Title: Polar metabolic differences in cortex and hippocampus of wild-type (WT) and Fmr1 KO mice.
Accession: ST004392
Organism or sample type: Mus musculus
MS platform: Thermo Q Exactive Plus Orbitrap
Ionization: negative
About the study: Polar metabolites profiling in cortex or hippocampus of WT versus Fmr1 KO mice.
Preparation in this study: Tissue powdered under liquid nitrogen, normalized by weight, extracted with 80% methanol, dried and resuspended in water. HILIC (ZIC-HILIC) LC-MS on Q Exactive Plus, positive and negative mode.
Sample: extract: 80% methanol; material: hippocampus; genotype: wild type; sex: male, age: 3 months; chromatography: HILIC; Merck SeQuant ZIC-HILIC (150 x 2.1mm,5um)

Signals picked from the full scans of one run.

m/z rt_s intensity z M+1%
315.181 124 1.1e5 - -
309.102 124 8.7e4 - -
541.848 124 7.8e4 - -
301.166 124 7.3e4 - -
460.176 124 7.1e4 - -
279.127 124 6.7e4 - -
694.569 124 6.4e4 2 109
551.001 124 6.2e4 2 81
417.213 124 6.2e4 - -
325.201 124 5.8e4 - -
404.673 124 5.6e4 - -
330.149 124 5.6e4 - -
472.212 124 4.9e4 - -
531.763 124 4.4e4 - -
273.171 124 3.5e4 - -
332.099 124 3.3e4 - -
258.171 124 3.2e4 - -
329.197 124 3.2e4 - -
385.223 124 3.2e4 - -
381.124 125 3.0e5 1 18
202.108 125 2.9e5 - -
541.045 125 2.6e5 - -
687.060 125 2.2e5 2 104
830.063 125 1.6e5 - -
946.515 125 1.6e5 - -
610.287 125 1.4e5 - -
628.302 125 1.1e5 2 73
555.254 125 1.1e5 - -
676.808 125 1.1e5 2 67
628.552 125 1.0e5 - -
676.557 125 1.0e5 2 103
232.139 125 9.2e4 - -
478.478 125 7.5e4 - -
456.181 125 7.5e4 - -
360.149 125 6.8e4 - -
558.651 125 6.8e4 - -
300.182 125 6.7e4 - -
452.168 125 6.6e4 - -
272.150 125 6.2e4 - -
322.779 125 5.9e4 - -
293.150 125 5.5e4 - -
287.186 125 5.0e4 - -
243.160 126 7.9e4 - -
624.303 126 7.6e4 - -
257.176 126 6.4e4 - -
432.181 126 6.0e4 - -
570.168 126 5.9e4 2 74
478.227 126 5.7e4 - -
540.941 126 5.3e4 - -
563.455 126 4.4e4 - -
135.044 127 7.8e4 - -
884.538 127 6.7e4 - -
213.185 127 6.3e4 - -
786.531 127 6.2e4 - -
555.655 127 4.0e4 - -
728.153 128 2.3e5 1 32
143.070 128 7.3e4 - -
117.018 128 4.4e4 - -
144.110 128 3.7e4 - -
380.111 128 3.2e4 - -
145.051 130 3.3e5 - -
91.029 130 2.4e5 - -
130.040 130 2.0e5 - -
148.051 130 2.0e5 - -
157.051 130 1.9e5 - -
121.051 130 1.8e5 - -
118.040 130 1.5e5 - -
133.051 130 1.3e5 - -
198.078 130 7.5e4 - -
187.062 130 6.4e4 - -
938.485 131 5.0e4 1 78
99.044 131 4.0e4 - -
136.996 131 3.3e4 - -
169.122 131 3.2e4 - -
134.006 133 2.3e5 - -
930.485 133 4.1e4 2 85
87.007 134 5.0e4 - -
94.992 134 3.2e4 - -
903.967 136 6.3e4 - -
255.228 136 5.1e4 - -
137.060 136 3.3e4 - -
220.064 137 1.4e5 - -
121.028 138 2.9e5 - -
199.006 140 4.3e4 - -
212.093 140 3.7e4 - -
112.984 141 1.0e5 - -
180.033 141 1.0e5 - -
184.062 141 6.0e4 - -
216.089 141 4.6e4 - -
149.023 141 4.6e4 - -
273.092 141 4.6e4 - -
174.066 141 4.6e4 - -
162.957 141 3.6e4 - -
928.973 143 6.5e4 - -
137.023 143 5.7e4 - -
196.010 144 1.8e5 - -
920.491 144 3.6e4 - -
138.019 146 1.5e5 - -
131.070 146 1.3e5 - -
174.022 146 4.9e4 - -
172.990 146 4.2e4 - -
929.475 146 3.2e4 - -
150.001 147 5.0e4 - -
211.061 147 4.0e4 - -
156.056 149 4.5e4 - -
151.039 149 4.2e4 - -
215.056 150 3.2e4 - -
904.468 150 3.2e4 - -
91.029 152 3.3e5 - -
93.008 152 9.9e4 - -
158.046 152 6.8e4 - -
174.066 152 5.9e4 - -
188.057 152 5.8e4 - -
96.008 152 5.7e4 - -
97.039 152 5.6e4 - -
152.045 152 5.2e4 - -
135.066 152 5.0e4 - -
78.707 153 5.6e4 - -
203.093 153 5.1e4 - -
171.011 153 4.3e4 - -
929.473 153 4.1e4 - -
930.485 153 4.1e4 - -
100.984 153 3.6e4 - -
107.049 155 5.2e4 - -
165.978 156 3.8e4 - -
101.059 157 1.6e5 - -
249.023 157 8.5e4 - -
887.558 157 3.5e4 - -
74.989 157 3.1e4 - -
82.028 159 2.2e5 - -
136.050 159 1.9e5 - -
124.050 159 1.4e5 - -
110.035 159 1.1e5 - -
133.059 159 6.3e4 - -
928.470 159 5.9e4 - -
165.077 159 5.7e4 - -
174.078 159 5.5e4 - -
162.077 159 5.2e4 - -
164.082 159 4.5e4 - -
150.030 159 4.3e4 - -
176.082 159 3.6e4 - -
139.050 159 3.5e4 - -
110.043 159 3.4e4 - -
137.060 160 3.6e4 - -
125.034 162 2.0e5 - -
135.944 162 4.1e4 - -
255.100 162 3.3e4 - -
173.986 162 3.2e4 - -
78.744 163 6.5e4 - -
84.008 163 3.2e4 - -
732.032 163 3.1e4 - -
204.123 165 1.8e5 - -
930.485 166 4.1e4 - -
183.067 168 9.3e4 - -
156.056 168 8.8e4 - -
89.013 168 7.0e4 - -
200.093 168 6.4e4 - -
228.089 168 5.9e4 - -
239.105 168 5.4e4 - -
243.100 168 4.8e4 - -
158.081 168 4.7e4 - -
115.029 168 4.2e4 - -
230.104 168 3.6e4 - -
224.094 168 3.6e4 - -
130.040 169 3.4e5 - -
131.035 169 3.3e5 - -
91.029 169 3.3e5 - -
188.985 169 2.0e5 - -
147.067 169 1.8e5 - -
172.062 169 1.3e5 - -
149.046 169 1.1e5 - -
213.089 169 1.0e5 - -
202.073 169 8.7e4 - -
161.082 169 7.8e4 - -
116.024 169 7.6e4 - -
201.077 169 6.9e4 - -
135.055 169 6.7e4 - -
78.744 169 6.6e4 - -
174.066 169 5.7e4 - -
214.073 169 5.0e4 - -
127.050 169 4.7e4 - -
160.062 169 3.6e4 - -
146.054 169 3.5e4 - -
78.707 170 6.6e4 - -
122.043 172 1.2e5 - -
213.078 172 6.7e4 - -
204.088 172 3.7e4 - -
137.060 172 3.4e4 - -
91.029 173 3.4e5 - -
119.060 173 8.2e4 - -
225.089 173 8.0e4 - -
191.057 173 6.6e4 - -
188.092 173 5.8e4 - -
162.078 173 4.8e4 - -
159.030 173 4.6e4 - -
138.030 173 3.4e4 - -
132.019 173 3.2e4 - -
229.084 173 3.2e4 - -
139.050 173 3.1e4 - -
98.948 175 8.2e4 - -
